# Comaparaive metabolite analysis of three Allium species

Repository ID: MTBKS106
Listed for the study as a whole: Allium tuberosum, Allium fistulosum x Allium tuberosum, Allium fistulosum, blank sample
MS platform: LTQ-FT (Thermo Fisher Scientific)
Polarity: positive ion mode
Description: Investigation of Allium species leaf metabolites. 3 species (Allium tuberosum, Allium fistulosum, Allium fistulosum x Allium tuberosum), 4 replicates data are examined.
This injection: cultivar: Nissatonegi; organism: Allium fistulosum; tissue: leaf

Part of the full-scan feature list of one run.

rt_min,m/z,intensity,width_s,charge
42.79,463.120,1.9e4,36,-
42.79,541.276,1.8e4,12,-
42.79,380.022,1.3e4,8,-
42.82,465.128,7.6e4,69,-
42.82,540.605,2.7e4,41,-
42.82,609.240,1.8e4,38,-
42.82,557.172,1.3e4,17,-
42.82,198.185,1.2e4,25,-
42.82,379.043,1.1e4,25,-
42.85,628.184,1.6e4,39,-
42.91,607.266,1.3e4,52,-
42.93,391.109,8.4e4,188,-
42.93,236.184,8.0e4,17,-
42.93,537.143,2.6e4,20,-
42.93,1495.661,1.5e4,13,-
42.96,599.410,4.5e4,18,1
42.99,584.428,7.3e4,11,1
42.99,463.123,4.2e4,11,1
42.99,376.032,3.4e4,37,-
42.99,584.436,3.3e4,11,-
43.01,583.443,1.2e4,11,-
43.01,599.400,1.0e4,10,-
43.04,631.191,1.4e4,10,-
43.04,464.141,1.2e4,36,-
43.07,391.109,8.0e4,20,-
43.07,249.206,2.9e4,74,-
43.07,224.012,2.8e4,71,-
43.10,541.282,3.9e4,46,-
43.15,378.028,2.5e4,27,-
43.18,540.606,2.6e4,14,3
43.21,810.884,3.3e4,52,-
43.24,316.093,1.8e4,26,-
43.24,380.026,1.1e4,47,-
43.27,540.947,8.5e4,129,-
43.27,668.176,1.5e4,22,-
43.27,540.622,1.0e4,23,-
43.30,619.437,1.6e4,15,-
43.30,818.915,1.4e4,18,-
43.30,389.126,1.2e4,22,-
43.33,308.001,3.1e4,87,-
43.33,266.233,2.8e4,107,-
43.33,628.221,1.2e4,32,-
43.36,469.354,6.8e4,49,-
43.36,519.139,5.3e4,138,-
43.36,376.031,3.0e4,26,-
43.39,585.422,1.5e4,18,-
43.39,142.097,1.4e4,38,-
43.39,198.185,1.2e4,43,-
43.39,554.186,1.1e4,29,-
43.42,406.139,1.3e4,57,-
43.45,583.405,1.5e4,13,-
43.45,558.586,1.5e4,23,-
43.45,1118.687,1.1e4,15,-
43.48,643.210,1.6e4,43,-
43.51,541.615,1.5e4,28,-
43.51,614.164,1.3e4,25,-
43.51,811.456,1.2e4,55,-
43.51,311.995,1.2e4,20,-
43.51,1132.702,1.1e4,52,-
43.54,621.272,3.4e4,39,-
43.54,280.248,1.9e4,88,-
43.54,1056.593,1.5e4,8,-
43.57,391.109,7.5e4,27,-
43.57,1495.661,1.7e4,21,-
43.57,391.285,1.4e4,54,-
43.57,553.262,1.3e4,27,-
43.61,1137.006,6.9e4,62,-
43.61,378.041,4.5e4,12,1
43.61,345.282,2.2e4,140,-
43.61,818.414,1.6e4,49,-
43.61,628.184,1.6e4,31,-
43.64,1137.303,2.1e4,60,-
43.64,686.187,1.5e4,45,-
43.64,866.484,1.2e4,16,-
43.71,1137.605,1.3e4,24,-
43.71,742.197,1.2e4,18,-
43.74,1136.969,2.2e4,41,-
43.74,1101.666,2.1e4,168,-
43.74,609.240,1.9e4,45,-
43.74,791.531,1.6e4,59,-
43.74,594.158,1.2e4,48,-
43.77,672.424,1.6e4,14,-
43.81,465.128,8.5e4,72,-
43.81,376.031,3.3e4,23,-
43.81,382.029,3.0e4,224,-
43.81,1138.678,2.7e4,62,-
43.81,1137.638,2.5e4,44,-
43.81,866.987,1.7e4,53,-
43.81,773.521,1.4e4,37,-
43.81,555.167,1.3e4,40,-
43.84,378.028,2.5e4,28,-
43.84,463.121,2.4e4,42,-
43.84,813.466,1.7e4,16,-
43.84,1137.971,1.7e4,62,-
43.84,810.472,1.1e4,14,-
43.88,309.998,3.5e4,119,-
43.88,687.213,1.5e4,16,-
43.88,389.100,1.1e4,49,-
43.91,378.040,4.5e4,16,-
43.91,1120.733,1.6e4,41,-
43.91,811.374,1.5e4,19,-
43.91,612.290,1.2e4,32,-
44.01,469.354,7.3e4,28,-
44.01,610.296,3.2e4,23,-
44.01,142.097,1.3e4,39,-
44.05,481.157,2.4e4,97,-
44.08,389.116,4.8e4,353,-
44.08,810.873,2.4e4,20,-
44.08,481.162,1.6e4,38,-
44.08,628.216,1.4e4,37,-
44.12,1137.378,1.2e4,41,-
44.12,778.229,1.1e4,32,-
44.18,378.040,4.5e4,18,-
44.18,343.267,2.0e4,79,-
44.18,811.379,1.9e4,97,-
44.25,810.434,4.8e4,20,1
44.25,924.271,1.3e4,52,-
44.25,539.139,1.2e4,14,-
44.25,702.201,1.2e4,16,-
44.25,810.471,1.1e4,39,-
44.28,480.150,1.2e4,22,-
44.32,609.240,1.8e4,55,-
44.32,889.235,1.1e4,23,-
44.35,594.157,1.2e4,30,-
44.38,249.206,3.1e4,52,-
44.38,224.012,1.7e4,19,-
44.38,390.103,1.1e4,17,-
44.42,378.028,2.7e4,20,-
44.42,380.026,1.5e4,43,-
44.42,519.032,1.1e4,27,-
44.42,389.100,1.1e4,35,-
44.48,810.341,1.8e4,94,-
44.48,198.185,1.1e4,17,-
44.48,630.202,1.1e4,23,-
44.51,142.098,1.4e4,16,-
44.54,378.027,2.3e4,21,-
44.54,464.141,1.3e4,28,-
44.54,554.193,1.0e4,17,-
44.61,539.139,1.3e4,15,-
44.64,224.012,2.3e4,19,-
44.64,554.186,1.5e4,23,-
44.67,376.032,3.8e4,47,-
44.67,380.021,1.0e4,17,-
44.73,810.882,3.3e4,88,-
44.73,850.254,1.8e4,74,-
44.73,628.207,1.4e4,29,-
44.73,1137.971,1.4e4,19,-
44.73,553.596,1.3e4,17,-
44.73,371.155,1.2e4,15,-
44.76,389.117,4.6e4,8,-
44.76,1118.691,1.1e4,23,-
44.80,599.411,1.4e4,39,-
44.83,466.127,2.7e4,47,-
44.83,669.174,1.2e4,12,-
44.83,473.065,1.2e4,23,-
44.86,540.948,8.5e4,105,-
44.86,480.158,7.6e4,205,1
44.86,469.354,6.8e4,80,-
44.86,378.028,3.1e4,29,-
44.86,742.196,1.6e4,66,-
44.86,569.191,1.4e4,19,-
44.89,519.140,6.6e4,86,-
44.89,333.014,3.5e4,18,-
44.89,224.012,1.4e4,42,-
44.89,391.103,1.3e4,50,-
44.92,810.436,4.7e4,17,-
44.92,634.409,2.8e4,10,-
44.92,607.266,1.3e4,14,-
44.96,464.123,1.7e4,42,-
44.96,519.132,1.2e4,16,-
45.06,810.341,1.4e4,44,-
45.06,1134.748,1.3e4,23,-
45.06,555.168,1.1e4,61,-
45.09,541.282,5.3e4,48,-
45.09,376.031,4.2e4,25,1
45.09,380.026,1.4e4,32,-
45.12,297.083,1.4e4,15,-
45.15,815.217,1.2e4,28,-
45.15,377.046,1.0e4,19,-
45.18,537.142,3.7e4,84,1
45.18,609.218,1.1e4,17,-
45.21,762.494,2.3e4,78,-
45.21,938.289,1.8e4,23,-
45.21,810.471,1.1e4,9,-
45.24,378.029,2.8e4,19,-
45.24,315.093,2.7e4,38,-
45.24,380.048,1.4e4,9,-
45.24,554.186,1.3e4,15,-
45.24,541.275,1.2e4,28,-
45.24,889.236,1.1e4,13,-
45.27,810.383,3.9e4,57,-
45.27,389.103,3.7e4,9,-
45.27,380.026,1.6e4,34,-
45.27,519.130,1.3e4,15,-
45.27,255.060,1.1e4,30,-
45.30,818.416,1.7e4,65,-
45.30,1124.723,1.1e4,50,-
45.34,625.277,1.2e4,42,-
45.34,538.142,1.2e4,21,-
45.37,463.137,4.8e4,237,1
